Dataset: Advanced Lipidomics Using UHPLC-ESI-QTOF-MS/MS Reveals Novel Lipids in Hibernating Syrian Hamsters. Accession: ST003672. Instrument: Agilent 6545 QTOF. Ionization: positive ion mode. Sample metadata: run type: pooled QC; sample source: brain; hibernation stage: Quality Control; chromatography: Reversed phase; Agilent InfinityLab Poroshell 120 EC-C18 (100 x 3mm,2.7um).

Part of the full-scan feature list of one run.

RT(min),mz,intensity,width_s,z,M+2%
12.01,864.646,1.3e4,5,1,-
12.03,870.752,3.6e5,4,1,-
12.03,808.622,4.5e4,4,1,-
12.03,830.603,1.3e4,5,1,-
12.04,834.681,4.0e5,4,1,-
12.04,721.508,2.8e5,16,1,9
12.04,812.699,2.8e5,4,-,-
12.04,808.662,3.5e4,5,1,-
12.04,844.734,2.2e4,4,1,-
12.04,786.681,2.1e4,4,-,-
12.04,680.664,1.3e4,5,-,-
12.06,663.454,8.5e4,24,-,-
12.06,846.679,3.9e4,4,1,-
12.06,947.286,3.6e4,3,1,76
12.06,824.697,2.0e4,3,1,23
12.06,882.750,1.9e4,4,1,-
12.06,666.649,1.7e4,4,1,-
12.06,670.577,1.4e4,4,1,-
12.06,906.259,1.2e4,3,1,77
12.06,798.676,1.0e4,12,1,-
12.08,815.701,2.1e5,5,1,12
12.08,692.667,5.1e4,6,1,10
12.08,837.683,4.6e4,5,1,38
12.08,672.592,2.5e4,5,1,-
12.08,820.663,1.7e4,7,1,-
12.08,953.734,1.5e4,5,1,23
12.08,789.682,1.2e4,4,1,-
12.08,846.621,9.9e3,20,1,-
12.09,573.466,3.3e4,18,-,-
12.09,651.651,1.8e4,5,1,-
12.09,141.139,1.2e4,380,-,-
12.09,515.413,9.1e3,38,-,-
12.11,876.690,3.5e4,3,1,-
12.11,690.604,1.4e4,4,1,-
12.11,827.699,1.2e4,5,-,-
12.11,854.707,1.0e4,6,-,-
12.13,758.607,3.8e5,4,1,9
12.13,850.676,3.6e5,4,1,12
12.13,784.623,1.8e5,5,1,10
12.13,780.589,9.8e4,4,1,10
12.13,828.694,8.7e4,4,1,-
12.13,886.746,7.5e4,4,1,-
12.13,810.683,6.8e4,4,1,-
12.13,806.604,4.8e4,5,1,-
12.13,937.739,3.3e4,4,1,20
12.13,802.570,2.8e4,5,1,-
12.13,866.649,2.5e4,4,-,-
12.14,554.551,2.1e5,6,1,6
12.14,830.665,2.0e4,4,1,-
12.14,828.585,1.5e4,5,1,-
12.16,647.459,8.6e4,5,1,9
12.16,800.653,1.7e4,6,-,-
12.16,810.637,1.4e4,5,-,-
12.16,574.469,1.3e4,18,-,-
12.16,856.679,1.3e4,5,1,-
12.16,619.527,1.1e4,4,-,-
12.18,645.543,6.3e4,4,1,-
12.18,640.588,3.3e4,4,1,10
12.18,605.550,1.8e4,4,1,-
12.18,661.517,1.5e4,4,1,16
12.19,834.680,8.3e4,4,1,13
12.19,812.697,4.4e4,4,1,15
12.19,1021.303,2.0e4,4,1,88
12.19,870.750,2.0e4,4,1,-
12.21,706.684,1.1e6,4,1,10
12.21,648.630,1.8e5,4,1,8
12.21,670.611,1.1e5,4,1,9
12.21,630.618,7.8e4,4,1,10
12.21,680.666,3.0e4,4,1,-
12.21,686.585,1.5e4,4,1,-
12.21,603.532,1.2e4,4,1,-
12.23,802.668,3.3e4,6,1,15
12.23,609.593,1.2e4,15,1,19
12.24,852.690,3.6e4,4,1,17
12.24,830.705,2.1e4,4,-,-
12.24,831.707,1.9e4,4,1,13
12.24,821.647,1.5e4,4,1,-
12.24,795.631,1.3e4,5,1,-
12.24,857.717,1.1e4,5,1,-
12.26,772.621,9.7e3,6,1,-
12.26,798.638,9.5e3,4,1,-
12.26,878.816,9.4e3,6,1,20
12.28,815.702,2.1e4,6,1,25
12.29,870.695,3.1e4,6,1,17
12.29,836.695,2.3e4,5,1,-
12.29,928.747,1.1e4,6,1,19
12.31,844.680,5.0e4,7,1,14
12.31,708.697,4.5e4,5,1,11
12.31,902.732,1.4e4,8,1,18
12.31,650.644,1.1e4,4,-,-
12.31,628.374,9.7e3,5,1,-
12.33,1095.323,1.5e4,4,1,101
12.34,720.697,2.1e4,4,1,14
12.34,623.617,9.4e3,34,1,16
12.36,694.682,1.2e4,4,1,-
12.39,786.637,2.2e4,5,1,17
12.39,812.653,1.4e4,5,1,18
12.39,655.598,1.1e4,5,1,-
12.44,673.574,1.2e4,5,1,-
12.46,1169.341,1.4e4,5,1,-
12.48,906.848,1.2e4,7,1,20
12.49,582.582,7.8e4,5,1,7
12.49,1052.871,9.1e3,4,1,22
12.51,708.697,1.9e4,4,1,-
12.53,937.739,1.9e4,5,1,21
12.56,773.644,3.1e4,5,1,16
12.59,1243.360,1.1e4,5,1,-
12.61,757.650,3.4e5,5,1,12
12.61,699.596,3.4e4,5,1,13
12.61,721.577,1.1e4,5,1,15
12.64,872.710,1.4e4,7,1,16
12.73,1317.378,9.7e3,5,1,-
12.78,853.683,1.9e5,4,1,16
12.78,812.655,2.6e4,4,1,18
12.78,795.628,1.2e4,4,1,18
12.86,1392.398,1.1e4,5,1,83
12.88,951.758,2.1e4,5,1,20
13.24,911.766,9.5e3,14,1,20
13.29,921.749,9.2e5,5,1,21
13.29,880.721,1.3e5,4,1,17
13.29,863.694,4.4e4,4,1,18
13.29,885.675,4.0e4,5,1,20
13.29,901.649,1.6e4,5,1,28
13.54,130.159,9.8e3,387,-,-
13.58,809.734,1.5e4,8,1,16
13.63,835.749,1.1e4,9,1,-
13.68,861.765,1.3e4,12,1,-
13.79,823.749,1.5e4,14,1,17
13.82,767.723,9.9e3,6,1,14
13.86,849.765,9.3e3,14,1,-
13.91,989.807,1.7e4,5,1,26
14.04,837.765,3.3e4,9,1,15
14.04,796.738,1.2e4,10,1,15
14.06,915.812,1.4e4,8,1,22
14.06,941.827,1.1e4,8,1,23
14.07,863.781,1.4e4,12,1,-
14.09,127.123,1.2e4,383,-,-
14.11,889.796,1.3e4,13,1,24
14.29,851.781,2.3e4,14,1,17
14.54,917.828,2.4e4,9,1,19
14.54,943.844,2.1e4,8,1,22
14.56,891.812,1.7e4,9,1,23
14.59,865.797,4.5e4,9,1,15
14.59,824.770,1.3e4,9,1,15
14.91,879.812,9.5e3,18,1,20
14.94,113.108,2.0e4,385,-,-
15.19,111.092,2.3e4,366,-,-
15.22,139.123,1.6e4,369,-,-
15.24,893.828,1.8e4,9,1,22
15.56,170.154,1.5e4,369,-,-
15.82,304.300,1.2e4,466,-,-
16.01,921.859,2.0e4,9,1,19
16.26,125.107,3.2e4,370,-,-
16.92,949.890,2.2e4,10,1,22
17.95,241.004,1.5e4,344,-,-
17.97,268.999,1.0e4,311,-,-
17.99,102.128,8.4e4,366,1,-
